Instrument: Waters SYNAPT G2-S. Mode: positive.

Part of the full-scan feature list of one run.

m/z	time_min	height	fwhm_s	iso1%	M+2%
350.245	24.54	6.8e3	14	32	-
198.647	24.54	5.9e3	22	31	-
146.089	24.54	5.7e3	20	-	-
228.184	24.54	5.4e3	20	31	-
364.735	24.54	5.1e3	11	-	-
296.210	24.54	4.4e3	22	38	-
283.717	24.54	4.2e3	11	-	-
365.230	24.54	4.1e3	19	47	-
301.677	24.54	4.0e3	19	41	-
402.734	24.54	4.0e3	13	54	-
445.294	24.54	3.9e3	12	21	38
98.962	24.54	3.7e3	10	-	-
255.189	24.54	3.7e3	14	31	-
324.206	24.54	3.7e3	19	49	-
241.173	24.54	3.4e3	28	42	-
279.172	24.54	3.4e3	12	27	-
291.171	24.54	3.4e3	21	20	-
262.197	24.54	3.3e3	19	37	-
191.639	24.54	3.2e3	16	-	-
189.481	24.54	3.1e3	11	46	-
419.302	24.54	3.1e3	17	-	-
244.168	24.54	3.0e3	24	26	-
159.971	24.54	3.0e3	12	-	-
331.242	24.54	3.0e3	13	41	-
614.240	24.54	2.8e3	9	47	-
295.226	24.54	2.7e3	11	-	-
317.731	24.54	2.5e3	12	39	-
254.182	24.54	2.4e3	14	30	-
139.989	24.54	2.2e3	10	-	-
376.243	24.54	2.1e3	14	33	26
514.352	24.54	2.1e3	14	43	43
398.257	24.54	2.1e3	10	-	-
342.229	24.54	2.0e3	11	-	-
276.709	24.54	2.0e3	12	-	-
209.172	24.54	1.9e3	11	40	-
272.696	24.54	1.9e3	14	35	-
275.702	24.54	1.8e3	14	36	-
232.660	24.54	1.8e3	19	-	-
449.256	24.54	1.8e3	49	-	-
313.186	24.54	1.8e3	22	-	-
